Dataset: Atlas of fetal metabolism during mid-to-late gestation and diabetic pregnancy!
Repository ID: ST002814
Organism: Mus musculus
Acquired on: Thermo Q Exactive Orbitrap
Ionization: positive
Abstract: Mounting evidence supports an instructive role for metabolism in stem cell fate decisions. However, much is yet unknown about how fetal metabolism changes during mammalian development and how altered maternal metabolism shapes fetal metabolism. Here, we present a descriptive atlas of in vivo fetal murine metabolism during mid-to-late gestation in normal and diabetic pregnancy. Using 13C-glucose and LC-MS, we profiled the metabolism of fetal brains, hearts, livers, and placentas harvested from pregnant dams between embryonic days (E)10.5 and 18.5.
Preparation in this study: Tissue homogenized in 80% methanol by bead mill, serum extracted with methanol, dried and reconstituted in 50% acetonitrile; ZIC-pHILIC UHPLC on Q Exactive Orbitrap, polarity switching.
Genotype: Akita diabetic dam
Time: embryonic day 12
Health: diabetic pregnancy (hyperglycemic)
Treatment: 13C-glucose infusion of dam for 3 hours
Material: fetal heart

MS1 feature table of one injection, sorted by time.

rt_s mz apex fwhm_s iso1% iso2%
1190 212.0744 9.2e3 138 - -
1190 274.9063 5.6e3 231 - -
1190 116.1074 5.5e3 353 - -
1190 175.9901 3.6e3 17 - -
1194 191.1280 3.9e3 102 - -
1197 312.9001 4.2e3 28 - -
1197 244.1178 4.1e3 60 - -
1201 212.1047 2.4e4 56 - -
1201 162.0708 1.9e4 352 - -
1201 240.0480 1.4e4 351 - -
1201 221.0742 4.5e3 49 - -
1204 239.0142 6.7e3 314 - -
1204 343.8950 5.3e3 216 - -
1204 197.1536 3.9e3 42 - -
1204 284.9202 3.9e3 45 - -
1208 180.0868 5.4e3 324 - -
1208 355.9465 4.2e3 116 - -
1208 112.0761 3.9e3 95 - -
1208 212.1210 3.8e3 24 - -
1208 187.1332 3.7e3 106 - -
1215 89.0716 4.2e3 74 - -
1218 179.1067 4.1e3 35 - -
1222 222.9464 1.1e4 324 - -
1226 223.9804 7.0e3 317 - -
1226 221.0742 4.5e3 38 - -
1226 143.0704 4.2e3 74 - -
1226 188.0921 4.1e3 25 - -
1226 79.0297 3.8e3 21 - -
1226 137.0251 3.5e3 32 - -
1229 178.9689 1.8e4 321 - -
1229 277.9576 1.6e4 333 - -
1229 437.9251 6.3e3 302 - -
1229 352.9715 5.0e3 235 - -
1229 220.1777 4.7e3 150 - -
1229 193.1437 4.5e3 28 - -
1232 251.9783 3.1e4 330 - -
1232 236.1125 4.5e3 32 - -
1232 187.0966 4.2e3 70 - -
1236 212.1161 8.1e3 223 - -
1236 352.9205 4.3e3 84 - -
1236 334.8734 4.2e3 140 - -
1236 147.1017 3.8e3 38 - -
1239 212.1049 2.1e4 97 - -
1239 356.8901 4.8e3 56 - -
1239 161.0503 4.6e3 279 - -
1239 224.9413 4.5e3 59 - -
1243 300.9232 1.6e4 337 - -
1243 281.9456 4.4e3 265 - -
1243 390.8778 4.3e3 63 - -
1243 292.9082 4.3e3 66 - -
1243 226.1596 4.1e3 97 - -
1243 315.1498 3.9e3 73 - -
1246 212.1322 1.6e4 42 - -
1246 335.9071 8.9e3 320 - -
1246 437.8987 6.8e3 310 - -
1246 456.8401 3.7e3 28 - -
1250 217.0074 7.2e3 310 - -
1250 200.9510 5.0e3 224 - -
1250 212.0685 4.1e3 49 - -
1253 198.0168 5.1e3 115 - -
1253 253.9669 4.6e3 192 - -
1253 413.8842 3.8e3 49 - -
1257 212.1795 1.8e4 35 - -
1257 139.0756 4.0e3 24 - -
1260 212.1764 2.7e4 98 - -
1260 212.0598 2.6e4 59 - -
1260 196.9672 1.8e4 328 - -
1260 212.1259 1.8e4 42 - -
1260 375.9254 1.1e4 277 - -
1260 178.9931 3.9e3 35 - -
1264 294.0561 5.0e3 274 - -
1267 212.0122 2.7e4 45 - -
1267 155.9903 7.8e3 320 - -
1267 162.0455 7.3e3 299 - -
1267 212.0745 6.5e3 73 - -
1267 275.9568 5.3e3 296 - -
1267 355.9467 4.5e3 84 - -
1267 264.9336 4.3e3 31 - -
1274 198.0012 4.9e4 338 - -
1274 142.0057 2.7e4 331 - -
1274 419.9153 1.1e4 288 - -
1274 142.0520 7.2e3 342 - -
1274 212.1189 6.4e3 28 - -
1274 244.1178 4.2e3 52 - -
1274 338.8941 4.0e3 31 - -
1274 237.9811 3.6e3 28 - -
1278 195.9831 4.9e4 324 - -
1278 233.9678 2.7e4 326 - -
1278 274.9441 2.6e4 341 - -
1278 203.0068 1.2e4 328 - -
1278 282.9253 8.6e3 299 - -
1278 127.0756 4.9e3 202 - -
1278 224.9413 4.6e3 45 - -
1278 299.9566 4.1e3 126 - -
1281 212.1294 3.1e4 147 - -
1281 120.0240 2.0e4 342 - -
1281 156.0029 1.5e4 285 - -
1281 294.0252 1.4e4 333 - -
1281 199.9803 1.3e4 295 - -
1281 218.9844 1.2e4 321 - -
1281 277.9697 5.7e3 157 - -
1281 175.9901 4.8e3 136 - -
1281 415.9163 4.6e3 206 - -
1281 191.1280 3.8e3 115 - -
1281 191.1106 3.6e3 31 - -
1285 119.0400 1.1e5 342 - -
1285 197.0171 9.6e4 331 - -
1285 273.9601 7.0e4 337 - -
1285 215.9738 2.8e4 324 - -
1285 453.9028 1.2e4 309 - -
1285 272.2586 4.4e3 24 - -
1285 84.0815 3.8e3 80 - -
1285 161.0367 3.7e3 28 - -
1288 121.0192 2.0e4 223 - -
1288 145.0190 1.9e4 346 - -
1288 281.9707 7.3e3 299 - -
1288 360.9024 5.9e3 288 - -
1288 275.9407 5.9e3 288 - -
1288 254.0637 5.5e3 274 - -
1288 237.0014 5.4e3 292 - -
1288 212.1148 5.1e3 21 - -
1288 343.8945 4.1e3 28 - -
1292 250.9943 5.1e4 326 - -
1292 274.9939 3.2e4 334 - -
1292 212.1052 2.3e4 101 - -
1292 163.0296 1.9e4 310 - -
1292 138.0707 8.1e3 292 - -
1292 319.9297 5.7e3 314 - -
1292 252.9909 3.7e3 59 - -
1295 203.9937 1.2e4 299 - -
1295 180.0030 1.1e4 299 - -
1295 403.9379 9.8e3 295 - -
1295 128.0709 4.9e3 356 - -
1295 356.8900 3.9e3 21 - -
1299 125.0382 1.1e4 349 - -
1299 191.0277 5.9e3 231 - -
1299 331.9443 5.1e3 80 - -
1302 187.1330 3.8e3 31 - -
1309 331.0021 3.9e3 45 - -
1313 247.9832 2.1e4 299 - -
1313 95.0402 1.3e4 238 - -
1313 304.9869 7.7e3 288 - -
1313 260.9433 7.2e3 278 - -
1313 199.0144 4.7e3 288 - -
1313 284.8671 3.9e3 35 - -
1316 325.9606 9.9e3 281 - -
1316 288.1958 5.9e3 363 - -
1316 251.9934 5.7e3 256 - -
1316 89.0716 3.6e3 35 - -
1319 174.0011 4.6e4 310 - -
1319 213.0949 1.6e4 17 - -
1319 174.9472 6.2e3 310 - -
1319 96.0242 4.4e3 129 - -
1319 159.1020 4.4e3 146 - -
1319 179.1067 4.3e3 56 - -
1319 143.0703 4.1e3 115 - -
1319 125.0197 4.0e3 35 - -
1319 164.1365 3.8e3 38 - -
1319 106.0689 3.6e3 28 - -
1323 212.0911 6.0e4 52 - -
1323 118.0060 7.3e3 317 - -
1323 137.0251 4.2e3 52 - -
1326 216.0481 2.4e4 313 - -
1326 168.0439 9.7e3 277 - -
1326 337.9407 8.5e3 316 - -
1326 259.9630 6.8e3 317 - -
1326 347.9814 5.4e3 235 - -
1326 298.9221 3.9e3 56 - -
1330 212.0122 2.0e4 38 - -
1330 219.9712 1.6e4 270 - -
1330 166.0646 1.6e4 369 - -
1330 88.0585 1.2e4 664 - -
1330 245.0200 9.9e3 281 - -
1330 279.0933 5.2e3 220 - -
1330 164.0248 4.3e3 87 - -
1330 188.0246 4.2e3 49 - -
1330 178.0995 4.1e3 118 - -
1333 166.0464 6.3e4 291 - -
1333 139.0295 9.5e3 224 - -
1333 174.0135 9.4e3 267 - -
1333 297.9483 8.2e3 281 - -
1333 271.0904 6.0e3 285 - -
1337 269.0046 1.8e4 305 - -
1337 101.0603 4.8e3 310 - -
1340 173.0171 3.9e4 292 - -
1340 199.9963 2.5e4 317 - -
1340 263.9608 1.2e4 277 - -
1340 341.9380 9.7e3 295 - -
1340 328.9786 5.7e3 115 - -
1340 445.0554 4.9e3 181 - -
1340 242.1579 4.9e3 171 - -
1340 189.1228 4.3e3 263 - -
1340 244.1178 3.9e3 42 - -
1344 260.9975 1.9e4 288 - -
1344 140.0214 9.1e3 338 - -
1344 139.0756 3.9e3 49 - -
1344 192.9579 3.8e3 56 - -
1347 182.0239 7.2e4 298 6 -
1347 116.0023 1.4e4 328 - -
1347 167.0469 7.9e3 234 - -
